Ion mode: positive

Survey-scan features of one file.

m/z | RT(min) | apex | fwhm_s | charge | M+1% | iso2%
188.918 | 3.52 | 1.2e4 | 1 | - | - | -
231.907 | 3.52 | 9.8e3 | 64 | - | - | -
273.955 | 3.52 | 7.8e3 | 10 | - | - | -
100.112 | 3.52 | 7.7e3 | 2 | - | - | -
280.094 | 3.52 | 5.2e3 | 4 | - | - | -
192.939 | 3.52 | 4.8e3 | 2 | - | - | -
361.868 | 3.52 | 3.7e3 | 1 | - | - | -
167.013 | 3.52 | 1.9e4 | 253 | - | - | -
257.979 | 3.52 | 5.4e3 | 8 | - | - | -
255.942 | 3.53 | 1.4e4 | 4 | - | - | -
689.885 | 3.53 | 5.5e3 | 3 | 3 | 104 | -
129.978 | 3.53 | 4.8e3 | 234 | - | - | -
282.903 | 3.53 | 3.9e3 | 5 | - | - | -
255.945 | 3.53 | 1.7e4 | 29 | - | - | -
827.855 | 3.53 | 5.9e3 | 3 | - | - | -
828.052 | 3.53 | 4.7e3 | 4 | - | - | -
827.659 | 3.53 | 4.3e3 | 5 | - | - | -
690.381 | 3.53 | 4.3e3 | 5 | - | - | -
551.318 | 3.53 | 3.5e3 | 2 | 3 | 69 | -
193.131 | 3.54 | 1.0e4 | 3 | - | - | -
551.786 | 3.55 | 1.5e4 | 2 | 2 | 58 | -
712.045 | 3.55 | 1.1e4 | 2 | 1 | 35 | -
712.720 | 3.55 | 9.0e3 | 2 | - | - | -
631.061 | 3.55 | 4.0e3 | 2 | 2 | 105 | -
689.878 | 3.56 | 6.0e3 | 3 | - | - | -
631.311 | 3.56 | 4.7e3 | 3 | - | - | -
715.385 | 3.58 | 7.1e3 | 2 | - | - | -
715.061 | 3.59 | 5.4e3 | 2 | - | - | -
282.903 | 3.59 | 4.1e3 | 14 | - | - | -
715.728 | 3.60 | 3.9e3 | 2 | - | - | -
771.903 | 3.60 | 3.5e3 | 2 | 2 | 77 | -
695.882 | 3.60 | 1.2e4 | 2 | 2 | 71 | -
476.906 | 3.60 | 6.7e3 | 2 | - | - | -
706.871 | 3.60 | 5.4e3 | 2 | 2 | 74 | -
714.856 | 3.60 | 5.3e3 | 2 | 1 | 39 | -
477.249 | 3.60 | 5.3e3 | 3 | - | - | -
613.339 | 3.60 | 3.7e3 | 2 | 2 | 67 | -
584.569 | 3.61 | 6.2e3 | 2 | - | - | -
584.313 | 3.61 | 4.5e3 | 2 | - | - | -
115.960 | 3.61 | 4.1e3 | 61 | - | - | -
255.942 | 3.61 | 1.5e4 | 3 | - | - | -
255.010 | 3.61 | 3.8e3 | 12 | - | - | -
149.060 | 3.62 | 1.6e4 | 3 | 1 | 10 | -
199.129 | 3.62 | 7.7e3 | 1 | - | - | -
217.104 | 3.62 | 6.9e3 | 2 | - | - | -
295.048 | 3.62 | 5.7e3 | 2 | - | - | -
861.428 | 3.63 | 1.0e4 | 2 | 3 | 136 | -
525.051 | 3.63 | 5.6e3 | 3 | - | - | -
646.324 | 3.63 | 2.5e4 | 2 | 2 | 110 | -
703.573 | 3.63 | 8.1e3 | 24 | - | - | -
656.065 | 3.63 | 6.2e3 | 2 | 2 | 48 | -
655.812 | 3.63 | 4.4e3 | 2 | 2 | 115 | -
237.002 | 3.64 | 6.2e3 | 2 | - | - | -
312.151 | 3.64 | 5.9e3 | 2 | 1 | 25 | -
525.259 | 3.64 | 4.3e3 | 3 | - | - | -
736.395 | 3.64 | 1.2e4 | 3 | 2 | 55 | -
736.148 | 3.64 | 7.2e3 | 2 | 2 | 140 | -
371.265 | 3.65 | 6.0e3 | 22 | - | - | -
236.999 | 3.66 | 6.1e3 | 5 | - | - | -
786.596 | 3.66 | 4.3e3 | 13 | - | - | -
272.936 | 3.66 | 9.6e3 | 3 | - | - | -
126.994 | 3.66 | 5.3e3 | 3 | - | - | -
184.002 | 3.67 | 1.5e4 | 244 | - | - | -
799.101 | 3.67 | 7.0e3 | 3 | 3 | 81 | -
798.939 | 3.67 | 5.0e3 | 3 | 3 | 162 | -
958.721 | 3.67 | 4.6e3 | 3 | - | - | -
958.923 | 3.67 | 4.3e3 | 3 | - | - | -
737.402 | 3.68 | 7.1e3 | 3 | - | - | -
884.476 | 3.68 | 6.2e3 | 2 | - | - | -
257.975 | 3.68 | 5.0e3 | 12 | - | - | -
737.735 | 3.68 | 4.2e3 | 2 | - | - | -
884.674 | 3.68 | 5.5e3 | 3 | - | - | -
884.883 | 3.68 | 5.5e3 | 2 | - | - | -
737.240 | 3.68 | 4.5e3 | 2 | 3 | 113 | -
306.018 | 3.70 | 6.2e3 | 2 | - | - | -
273.955 | 3.72 | 4.8e3 | 2 | - | - | -
857.463 | 3.72 | 8.9e3 | 2 | 3 | 151 | -
595.350 | 3.73 | 3.6e3 | 2 | - | - | -
272.933 | 3.73 | 9.2e3 | 6 | - | - | -
644.393 | 3.73 | 5.3e3 | 3 | 3 | 111 | -
966.080 | 3.73 | 4.6e3 | 2 | 2 | 105 | -
673.703 | 3.73 | 4.3e3 | 3 | 3 | 115 | -
657.043 | 3.73 | 3.8e3 | 3 | 3 | 102 | -
218.151 | 3.74 | 6.9e3 | 30 | - | - | -
782.559 | 3.74 | 5.0e3 | 9 | - | - | -
256.954 | 3.74 | 3.7e3 | 5 | - | - | -
337.225 | 3.74 | 7.1e3 | 2 | 1 | 25 | -
126.991 | 3.74 | 5.6e3 | 30 | - | - | -
282.195 | 3.74 | 3.5e3 | 2 | - | - | -
218.977 | 3.75 | 4.6e3 | 11 | - | - | -
326.087 | 3.76 | 1.2e4 | 2 | - | - | -
176.557 | 3.76 | 4.0e3 | 2 | - | - | -
328.083 | 3.76 | 3.8e3 | 2 | - | - | -
732.551 | 3.76 | 4.4e3 | 12 | - | - | -
272.936 | 3.77 | 9.8e3 | 4 | - | - | -
914.086 | 3.78 | 8.7e3 | 3 | - | - | -
759.571 | 3.78 | 5.3e3 | 11 | - | - | -
914.497 | 3.78 | 4.6e3 | 3 | - | - | -
861.753 | 3.78 | 4.1e3 | 3 | 3 | 134 | -
646.819 | 3.78 | 3.7e3 | 2 | - | - | -
761.912 | 3.78 | 8.9e3 | 3 | 3 | 73 | -
914.287 | 3.78 | 6.9e3 | 2 | - | - | -
761.742 | 3.78 | 6.7e3 | 1 | 3 | 121 | -
913.887 | 3.78 | 6.0e3 | 3 | - | - | -
218.974 | 3.79 | 4.3e3 | 4 | - | - | -
255.945 | 3.79 | 1.4e4 | 13 | - | - | -
385.146 | 3.79 | 1.3e4 | 3 | - | - | -
818.732 | 3.81 | 3.6e3 | 2 | 3 | 160 | -
204.174 | 3.82 | 6.7e3 | 2 | - | - | -
440.259 | 3.82 | 3.8e3 | 11 | - | - | -
787.593 | 3.82 | 3.7e3 | 3 | - | - | -
872.221 | 3.83 | 5.2e3 | 2 | - | - | -
871.974 | 3.83 | 4.8e3 | 2 | 2 | 78 | -
257.979 | 3.83 | 4.7e3 | 3 | - | - | -
176.554 | 3.83 | 4.4e3 | 14 | - | - | -
315.176 | 3.84 | 4.8e3 | 4 | - | - | -
272.933 | 3.85 | 9.0e3 | 6 | - | - | -
236.999 | 3.85 | 6.0e3 | 8 | - | - | -
758.566 | 3.85 | 1.6e4 | 24 | - | - | -
785.046 | 3.85 | 3.8e3 | 3 | 3 | 129 | -
361.201 | 3.86 | 4.4e3 | 2 | - | - | -
282.907 | 3.86 | 3.8e3 | 3 | - | - | -
389.247 | 3.86 | 3.6e3 | 4 | - | - | -
353.234 | 3.86 | 3.5e3 | 2 | - | - | -
398.761 | 3.87 | 6.2e3 | 25 | 2 | 46 | -
256.958 | 3.87 | 3.6e3 | 5 | - | - | -
218.974 | 3.88 | 4.3e3 | 5 | - | - | -
282.903 | 3.88 | 3.8e3 | 5 | - | - | -
273.951 | 3.89 | 4.0e3 | 3 | - | - | -
822.438 | 3.90 | 5.0e3 | 3 | - | - | -
822.605 | 3.90 | 3.6e3 | 2 | - | - | -
786.420 | 3.90 | 6.1e3 | 3 | - | - | -
943.502 | 3.90 | 4.9e3 | 2 | - | - | -
786.597 | 3.91 | 1.5e4 | 18 | - | - | -
786.254 | 3.91 | 4.5e3 | 3 | 2 | 89 | -
943.710 | 3.91 | 4.0e3 | 3 | - | - | -
943.311 | 3.91 | 3.6e3 | 3 | - | - | -
784.580 | 3.93 | 9.0e3 | 26 | 1 | 51 | -
759.569 | 3.93 | 7.0e3 | 15 | - | - | -
236.999 | 3.93 | 6.2e3 | 7 | - | - | -
399.768 | 3.93 | 9.9e3 | 28 | 2 | 49 | -
689.967 | 3.93 | 3.6e3 | 2 | - | - | -
760.581 | 3.94 | 3.1e4 | 24 | - | - | -
689.768 | 3.94 | 5.1e3 | 2 | - | - | -
689.566 | 3.94 | 4.4e3 | 3 | - | - | -
783.570 | 3.94 | 4.8e3 | 14 | - | - | -
478.327 | 3.95 | 5.0e3 | 27 | 1 | 31 | -
780.549 | 3.95 | 5.2e3 | 21 | - | - | -
785.586 | 3.95 | 4.6e3 | 21 | - | - | -
256.954 | 3.95 | 3.6e3 | 7 | - | - | -
782.563 | 3.96 | 1.0e4 | 21 | - | - | -
788.604 | 3.96 | 3.8e3 | 3 | - | - | -
259.110 | 3.97 | 1.0e4 | 2 | - | - | -
282.907 | 3.97 | 3.6e3 | 4 | - | - | -
761.585 | 3.97 | 1.4e4 | 22 | - | - | -
219.899 | 3.98 | 3.5e3 | 4 | - | - | -
810.599 | 3.99 | 5.4e3 | 17 | - | - | -
412.777 | 3.99 | 4.7e3 | 26 | 2 | 54 | -
808.576 | 3.99 | 5.3e3 | 10 | - | - | -
255.010 | 4.00 | 3.7e3 | 22 | - | - | -
316.054 | 4.01 | 1.5e4 | 2 | - | - | -
318.878 | 4.01 | 1.3e4 | 2 | - | - | -
188.919 | 4.01 | 1.2e4 | 1 | - | - | -
272.936 | 4.02 | 8.6e3 | 2 | - | - | -
176.553 | 4.02 | 4.1e3 | 31 | - | - | -
808.583 | 4.03 | 5.3e3 | 4 | - | - | -
257.979 | 4.03 | 4.1e3 | 4 | - | - | -
787.601 | 4.03 | 5.6e3 | 25 | - | - | -
810.589 | 4.05 | 4.2e3 | 3 | - | - | -
788.609 | 4.05 | 3.6e3 | 2 | - | - | -
369.142 | 4.05 | 6.1e3 | 3 | - | - | -
272.933 | 4.06 | 7.7e3 | 5 | - | - | -
273.955 | 4.06 | 3.7e3 | 3 | - | - | -
808.576 | 4.07 | 4.8e3 | 9 | - | - | -
255.945 | 4.08 | 1.2e4 | 13 | - | - | -
758.561 | 4.08 | 6.2e3 | 3 | - | - | -
847.113 | 4.08 | 3.9e3 | 3 | - | - | -
724.518 | 4.08 | 3.6e3 | 6 | - | - | -
218.977 | 4.10 | 3.8e3 | 4 | - | - | -
315.132 | 4.12 | 6.0e3 | 3 | - | - | -
163.039 | 4.13 | 5.2e3 | 2 | - | - | -
315.136 | 4.13 | 4.4e3 | 3 | - | - | -
296.117 | 4.13 | 9.2e3 | 2 | 1 | 21 | -
299.110 | 4.14 | 8.5e3 | 3 | - | - | -
347.158 | 4.15 | 3.6e3 | 2 | - | - | -
512.195 | 4.15 | 3.5e3 | 12 | - | - | -
369.141 | 4.15 | 6.5e3 | 3 | - | - | -
703.567 | 4.16 | 3.6e3 | 3 | - | - | -
257.979 | 4.17 | 3.7e3 | 2 | - | - | -
375.234 | 4.17 | 6.9e3 | 3 | - | - | -
273.955 | 4.18 | 3.6e3 | 9 | - | - | -
104.009 | 4.19 | 4.2e3 | 157 | - | - | -
213.145 | 4.20 | 7.2e3 | 2 | - | - | -
471.183 | 4.21 | 2.6e4 | 2 | 1 | 19 | -
357.138 | 4.21 | 5.4e3 | 3 | - | - | -
487.151 | 4.21 | 4.7e3 | 2 | - | - | -
257.975 | 4.21 | 3.9e3 | 3 | - | - | -
307.181 | 4.24 | 3.9e3 | 2 | - | - | -
255.942 | 4.25 | 1.2e4 | 3 | - | - | -
231.904 | 4.25 | 6.6e3 | 3 | - | - | -
177.951 | 4.25 | 5.6e3 | 14 | - | - | -
218.974 | 4.25 | 3.7e3 | 6 | - | - | -
219.899 | 4.25 | 3.7e3 | 8 | - | - | -
315.132 | 4.25 | 5.5e3 | 4 | - | - | -
255.010 | 4.25 | 4.2e3 | 15 | - | - | -
356.074 | 4.26 | 3.5e3 | 2 | - | - | -
470.136 | 4.28 | 6.6e3 | 2 | - | - | -
439.161 | 4.28 | 6.2e3 | 2 | - | - | -
472.132 | 4.28 | 5.8e3 | 2 | - | - | -
88.022 | 4.28 | 3.6e3 | 2 | - | - | -
290.074 | 4.29 | 1.1e4 | 4 | 1 | 12 | -
202.216 | 4.29 | 1.1e4 | 2 | - | - | -
236.999 | 4.31 | 6.0e3 | 17 | - | - | -
353.227 | 4.31 | 5.5e3 | 3 | - | - | -
257.975 | 4.32 | 3.9e3 | 4 | - | - | -
236.999 | 4.35 | 6.2e3 | 7 | - | - | -
221.163 | 4.35 | 5.5e3 | 2 | - | - | -
627.533 | 4.35 | 3.6e3 | 13 | - | - | -
256.954 | 4.35 | 3.5e3 | 14 | - | - | -
262.236 | 4.35 | 1.5e4 | 2 | - | - | -
255.945 | 4.36 | 1.2e4 | 4 | - | - | -
218.977 | 4.36 | 4.0e3 | 8 | - | - | -
282.907 | 4.36 | 3.6e3 | 6 | - | - | -
219.899 | 4.39 | 4.0e3 | 11 | - | - | -
245.138 | 4.39 | 4.1e3 | 3 | - | - | -
115.959 | 4.40 | 5.9e3 | 4 | - | - | -
163.075 | 4.40 | 4.1e3 | 3 | - | - | -
287.950 | 4.41 | 8.7e3 | 3 | - | - | -
310.965 | 4.41 | 8.5e3 | 3 | - | - | -
269.939 | 4.41 | 6.6e3 | 3 | - | - | -
115.962 | 4.41 | 6.4e3 | 27 | - | - | -
289.948 | 4.41 | 6.1e3 | 2 | - | - | -
312.961 | 4.41 | 5.0e3 | 3 | - | - | -
246.151 | 4.41 | 4.3e3 | 3 | - | - | -
271.936 | 4.41 | 4.0e3 | 2 | - | - | -
216.098 | 4.42 | 6.3e3 | 2 | - | - | -
255.010 | 4.42 | 4.0e3 | 64 | - | - | -
237.002 | 4.43 | 5.8e3 | 3 | - | - | -
320.078 | 4.43 | 5.9e3 | 3 | - | - | -
210.184 | 4.43 | 4.7e3 | 3 | - | - | -
279.096 | 4.45 | 8.6e3 | 3 | - | - | -
758.566 | 4.45 | 4.8e3 | 37 | - | - | -
218.974 | 4.45 | 3.7e3 | 7 | - | - | -
257.131 | 4.46 | 5.7e3 | 2 | 1 | 26 | -
187.055 | 4.46 | 3.5e3 | 3 | - | - | -
126.991 | 4.47 | 5.4e3 | 18 | - | - | -
257.975 | 4.47 | 4.0e3 | 5 | - | - | -
237.002 | 4.47 | 6.1e3 | 2 | - | - | -
218.151 | 4.48 | 6.3e3 | 24 | - | - | -
627.532 | 4.50 | 4.1e3 | 39 | - | - | -
362.888 | 4.51 | 2.6e4 | 3 | - | - | -
188.918 | 4.51 | 1.3e4 | 1 | - | - | -
231.907 | 4.51 | 1.1e4 | 17 | - | - | -
280.095 | 4.51 | 8.8e3 | 2 | - | - | -
273.952 | 4.51 | 6.0e3 | 5 | - | - | -
100.111 | 4.51 | 4.2e3 | 3 | - | - | -
90.525 | 4.52 | 5.0e3 | 4 | - | - | -
353.244 | 4.53 | 4.3e3 | 2 | - | - | -
218.148 | 4.54 | 5.9e3 | 3 | - | - | -
181.121 | 4.54 | 4.8e3 | 3 | - | - | -
229.139 | 4.54 | 3.6e3 | 6 | - | - | -
256.954 | 4.55 | 4.0e3 | 3 | - | - | -
236.999 | 4.55 | 6.1e3 | 6 | - | - | -
261.110 | 4.55 | 5.6e3 | 9 | - | - | -
177.953 | 4.56 | 5.3e3 | 9 | - | - | -
557.220 | 4.56 | 9.6e3 | 2 | 1 | 28 | -
219.896 | 4.56 | 3.8e3 | 3 | - | - | -
176.553 | 4.57 | 4.3e3 | 104 | - | - | -
90.526 | 4.59 | 4.8e3 | 3 | - | - | -
218.977 | 4.59 | 3.5e3 | 3 | - | - | -
126.990 | 4.60 | 5.9e3 | 30 | - | - | -
272.933 | 4.61 | 9.8e3 | 51 | - | - | -
176.555 | 4.61 | 3.9e3 | 7 | - | - | -
255.943 | 4.62 | 1.3e4 | 10 | - | - | -
367.135 | 4.62 | 7.3e3 | 3 | - | - | -
103.955 | 4.63 | 3.9e3 | 6 | - | - | -
115.961 | 4.64 | 5.1e3 | 12 | - | - | -
250.177 | 4.65 | 1.6e4 | 6 | 1 | 12 | -
243.114 | 4.65 | 4.7e3 | 3 | - | - | -
399.769 | 4.66 | 5.0e3 | 49 | - | - | -
273.955 | 4.66 | 3.5e3 | 2 | - | - | -
301.074 | 4.67 | 5.6e3 | 62 | 1 | 22 | -
219.899 | 4.67 | 4.0e3 | 8 | - | - | -
255.945 | 4.68 | 1.4e4 | 3 | - | - | -
218.974 | 4.68 | 3.8e3 | 4 | - | - | -
282.903 | 4.68 | 4.3e3 | 6 | - | - | -
282.907 | 4.69 | 4.0e3 | 5 | - | - | -
271.188 | 4.70 | 1.2e4 | 3 | - | - | -
177.951 | 4.70 | 5.4e3 | 8 | - | - | -
218.977 | 4.70 | 3.8e3 | 2 | - | - | -
247.176 | 4.72 | 4.4e3 | 3 | - | - | -
56.966 | 4.72 | 3.7e3 | 258 | - | - | -
223.063 | 4.72 | 7.4e3 | 2 | - | - | -
229.139 | 4.73 | 3.9e3 | 12 | - | - | -
261.110 | 4.73 | 3.6e3 | 4 | - | - | -
292.150 | 4.74 | 2.3e4 | 3 | 1 | 14 | -
583.252 | 4.74 | 1.0e4 | 3 | 1 | 37 | -
298.039 | 4.75 | 3.6e3 | 14 | - | - | -
156.040 | 4.76 | 1.1e4 | 261 | 2 | 17 | -
236.999 | 4.76 | 6.4e3 | 14 | - | - | -
225.911 | 4.76 | 3.6e3 | 42 | - | - | -
282.907 | 4.76 | 4.1e3 | 6 | - | - | -
231.907 | 4.78 | 7.3e3 | 4 | - | - | -
359.289 | 4.78 | 5.1e3 | 2 | - | - | -
206.189 | 4.78 | 4.2e3 | 3 | - | - | -
123.040 | 4.79 | 1.4e4 | 263 | - | - | -
218.974 | 4.80 | 3.5e3 | 9 | - | - | -
261.107 | 4.80 | 3.5e3 | 5 | - | - | -
355.262 | 4.83 | 1.7e4 | 2 | 1 | 25 | -
353.157 | 4.83 | 9.1e3 | 3 | - | - | -
633.255 | 4.84 | 2.0e4 | 3 | 1 | 35 | -
373.273 | 4.84 | 6.0e3 | 3 | - | - | -
239.966 | 4.84 | 9.6e3 | 251 | 1 | 20 | -
273.951 | 4.86 | 3.6e3 | 13 | - | - | -
309.130 | 4.86 | 2.5e4 | 3 | 1 | 14 | -
158.961 | 4.86 | 1.2e4 | 174 | - | - | -
82.014 | 4.86 | 7.4e3 | 260 | - | - | -
229.139 | 4.86 | 4.1e3 | 13 | - | - | -
365.278 | 4.87 | 4.4e3 | 3 | - | - | -
219.899 | 4.87 | 3.9e3 | 3 | - | - | -
343.293 | 4.87 | 3.6e3 | 3 | - | - | -
255.157 | 4.87 | 4.5e3 | 2 | - | - | -
350.141 | 4.89 | 4.0e3 | 3 | - | - | -
255.942 | 4.90 | 1.3e4 | 2 | - | - | -
171.138 | 4.91 | 4.0e3 | 2 | - | - | -
255.945 | 4.91 | 1.4e4 | 3 | - | - | -
282.903 | 4.92 | 4.2e3 | 12 | - | - | -
219.899 | 4.92 | 3.9e3 | 2 | - | - | -
231.253 | 4.93 | 4.6e3 | 2 | - | - | -
236.999 | 4.94 | 5.9e3 | 10 | - | - | -
385.303 | 4.98 | 5.4e3 | 3 | - | - | -
288.287 | 4.98 | 6.2e3 | 6 | - | - | -
758.563 | 4.98 | 3.7e3 | 4 | - | - | -
245.077 | 4.99 | 7.5e3 | 3 | - | - | -
282.907 | 4.99 | 4.4e3 | 2 | - | - | -
88.952 | 5.01 | 2.8e4 | 2 | - | - | -
188.918 | 5.01 | 1.6e4 | 1 | - | - | -
318.879 | 5.01 | 1.4e4 | 2 | - | - | -
316.055 | 5.01 | 1.4e4 | 3 | - | - | -
101.949 | 5.01 | 1.3e4 | 2 | - | - | -
231.908 | 5.01 | 1.1e4 | 24 | - | - | -
316.930 | 5.01 | 8.5e3 | 2 | - | - | -
273.956 | 5.01 | 8.0e3 | 3 | - | - | -
100.111 | 5.01 | 7.6e3 | 2 | - | - | -
280.094 | 5.01 | 7.3e3 | 2 | - | - | -
77.038 | 5.01 | 6.2e3 | 1 | - | - | -
259.990 | 5.01 | 4.1e3 | 2 | - | - | -
212.073 | 5.01 | 3.5e3 | 2 | - | - | -
126.101 | 5.02 | 4.6e3 | 110 | - | - | -
158.026 | 5.02 | 3.1e4 | 355 | - | - | -
272.257 | 5.02 | 7.1e3 | 2 | - | - | -
254.246 | 5.03 | 5.3e3 | 3 | - | - | -
260.238 | 5.03 | 4.2e3 | 2 | - | - | -
208.943 | 5.03 | 7.1e3 | 166 | - | - | -
237.002 | 5.05 | 6.3e3 | 3 | - | - | -
126.990 | 5.05 | 5.9e3 | 55 | - | - | -
215.093 | 5.05 | 5.7e3 | 141 | - | - | -
236.999 | 5.06 | 5.9e3 | 65 | - | - | -
73.532 | 5.06 | 5.1e3 | 225 | - | - | -
255.945 | 5.07 | 1.4e4 | 11 | - | - | -
282.903 | 5.08 | 4.4e3 | 11 | - | - | -
256.954 | 5.08 | 4.1e3 | 38 | - | - | -
288.287 | 5.08 | 2.3e4 | 3 | 1 | 18 | -
219.896 | 5.08 | 4.1e3 | 9 | - | - | -
627.529 | 5.08 | 3.5e3 | 3 | - | - | -
443.232 | 5.09 | 4.3e3 | 2 | 1 | 38 | -
261.110 | 5.09 | 3.6e3 | 4 | - | - | -
282.907 | 5.10 | 4.2e3 | 3 | - | - | -
218.151 | 5.10 | 6.4e3 | 42 | - | - | -
257.975 | 5.10 | 3.9e3 | 8 | - | - | -
320.104 | 5.11 | 6.1e3 | 4 | - | - | -
627.538 | 5.11 | 3.9e3 | 3 | - | - | -
535.203 | 5.11 | 1.9e4 | 3 | 1 | 24 | 102
318.108 | 5.11 | 1.2e4 | 4 | - | - | -
254.246 | 5.13 | 7.8e3 | 2 | 1 | 21 | -
758.567 | 5.13 | 4.7e3 | 23 | - | - | -
214.251 | 5.16 | 2.0e4 | 3 | - | - | -
177.952 | 5.16 | 5.6e3 | 27 | - | - | -
327.006 | 5.16 | 4.6e3 | 4 | - | - | -
348.987 | 5.17 | 8.5e3 | 3 | - | - | -
350.988 | 5.17 | 7.7e3 | 4 | 1 | 12 | 35
329.002 | 5.17 | 4.4e3 | 4 | - | - | -
251.000 | 5.17 | 4.2e3 | 4 | - | - | -
647.270 | 5.17 | 4.1e3 | 4 | 1 | 41 | -
255.945 | 5.18 | 1.3e4 | 3 | - | - | -
256.299 | 5.18 | 8.2e3 | 3 | - | - | -
327.179 | 5.19 | 5.5e3 | 3 | - | - | -
219.896 | 5.19 | 3.8e3 | 8 | - | - | -
419.241 | 5.20 | 4.3e3 | 2 | 1 | 26 | -
230.246 | 5.21 | 2.9e4 | 2 | 1 | 14 | -
228.270 | 5.21 | 6.1e3 | 2 | - | - | -
228.267 | 5.22 | 6.5e3 | 2 | - | - | -
282.903 | 5.22 | 4.3e3 | 17 | - | - | -
369.351 | 5.23 | 5.4e3 | 17 | - | - | -
218.148 | 5.24 | 6.1e3 | 1 | - | - | -
255.942 | 5.27 | 1.3e4 | 6 | - | - | -
231.907 | 5.27 | 8.1e3 | 10 | - | - | -
255.945 | 5.28 | 1.3e4 | 4 | - | - | -
238.216 | 5.28 | 6.8e3 | 3 | - | - | -
218.151 | 5.30 | 5.8e3 | 4 | - | - | -
